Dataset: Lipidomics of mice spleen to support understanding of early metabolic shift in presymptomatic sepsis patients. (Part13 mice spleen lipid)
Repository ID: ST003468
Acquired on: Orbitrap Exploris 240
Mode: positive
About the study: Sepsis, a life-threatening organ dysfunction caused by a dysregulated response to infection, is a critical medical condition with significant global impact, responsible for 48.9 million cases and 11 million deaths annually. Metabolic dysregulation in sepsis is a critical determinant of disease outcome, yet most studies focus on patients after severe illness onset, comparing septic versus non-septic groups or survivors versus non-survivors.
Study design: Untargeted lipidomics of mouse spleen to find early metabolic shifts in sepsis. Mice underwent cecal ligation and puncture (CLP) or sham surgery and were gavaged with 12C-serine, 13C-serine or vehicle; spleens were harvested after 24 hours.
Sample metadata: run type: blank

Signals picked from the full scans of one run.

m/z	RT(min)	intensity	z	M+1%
864.232	5.81	9.9e5	1	84
709.110	5.81	1.5e5	1	46
911.218	5.83	2.5e5	-	-
700.197	5.84	1.7e5	-	-
258.098	5.84	1.5e5	-	-
880.161	5.85	1.6e5	-	-
933.127	5.86	8.0e5	-	-
935.126	5.86	7.8e5	1	51
934.128	5.86	7.6e5	-	-
877.160	5.86	4.6e5	1	78
910.219	5.86	2.6e5	-	-
939.210	5.86	1.6e5	-	-
954.244	5.87	1.3e6	1	75
525.047	5.87	2.2e5	3	87
361.366	5.87	1.8e5	-	-
701.196	5.87	1.7e5	-	-
787.065	5.87	1.7e5	2	103
719.540	5.87	1.7e5	-	-
917.147	5.88	5.5e5	1	85
788.269	5.88	5.1e5	1	78
850.252	5.88	3.1e5	-	-
438.379	5.88	2.2e5	-	-
359.028	5.88	1.4e5	-	-
519.139	5.89	3.5e5	1	54
203.086	5.89	3.0e5	-	-
631.172	5.89	2.5e5	1	58
653.228	5.89	1.9e5	-	-
225.043	5.89	1.7e5	-	-
914.545	5.89	1.7e5	1	59
757.886	5.89	1.5e5	-	-
445.120	5.91	1.5e6	1	37
647.145	5.91	8.7e5	1	58
355.070	5.91	7.5e5	1	26
668.263	5.91	5.4e5	-	-
669.263	5.91	4.5e5	-	-
627.284	5.91	3.6e5	1	50
627.148	5.91	3.5e5	-	-
640.232	5.91	3.0e5	1	66
627.270	5.91	2.3e5	-	-
791.266	5.91	1.9e5	-	-
429.089	5.91	1.8e5	-	-
992.739	5.91	1.5e5	-	-
938.212	5.91	1.5e5	-	-
627.162	5.92	2.8e5	-	-
758.055	5.92	1.8e5	-	-
804.267	5.93	2.8e5	1	65
832.294	5.93	2.2e5	1	74
517.902	5.94	4.5e5	2	65
797.162	5.94	1.5e5	-	-
790.212	6.00	1.7e6	1	68
804.226	6.00	6.7e5	1	71
745.154	6.00	3.6e5	-	-
747.152	6.00	2.6e5	1	55
783.110	6.02	6.3e5	1	73
818.241	6.02	4.0e5	1	78
746.153	6.02	2.8e5	-	-
1007.301	6.02	2.7e5	1	73
767.135	6.02	2.2e5	-	-
768.137	6.02	2.0e5	1	74
927.251	6.02	1.6e5	1	83
670.242	6.03	1.4e6	1	67
577.127	6.03	3.4e5	1	50
698.274	6.03	3.0e5	1	64
1028.226	6.03	2.7e5	-	-
496.509	6.03	1.4e5	-	-
1000.195	6.05	1.5e5	1	86
972.164	6.06	4.3e5	1	92
1030.226	6.06	1.8e5	1	62
282.905	6.08	2.8e5	-	-
723.143	6.11	1.3e6	1	70
745.261	6.11	4.1e5	-	-
579.105	6.11	2.7e5	-	-
706.211	6.15	1.2e6	-	-
227.452	6.16	1.0e6	-	-
819.211	6.17	2.1e6	-	-
835.230	6.17	1.3e6	-	-
429.089	6.18	2.3e6	-	-
223.063	6.18	1.7e6	-	-
212.816	6.19	1.8e6	-	-
213.065	6.19	1.3e6	-	-
281.051	6.19	9.3e5	-	-
463.130	6.19	8.9e5	-	-
213.315	6.19	8.7e5	-	-
212.566	6.20	2.1e6	-	-
308.026	6.20	1.7e6	-	-
901.261	6.20	1.0e6	-	-
902.263	6.21	1.2e6	-	-
213.060	6.21	1.0e6	-	-
906.255	6.21	1.0e6	-	-
212.810	6.21	9.8e5	-	-
564.251	6.28	2.2e6	1	46
654.248	6.28	6.6e5	-	-
519.139	6.29	1.6e6	-	-
582.473	6.29	9.7e5	1	32
609.189	6.29	9.4e5	-	-
424.363	6.29	2.2e5	-	-
610.190	6.30	6.0e5	-	-
611.188	6.30	4.8e5	1	36
504.108	6.30	1.4e5	-	-
669.155	6.31	1.6e5	-	-
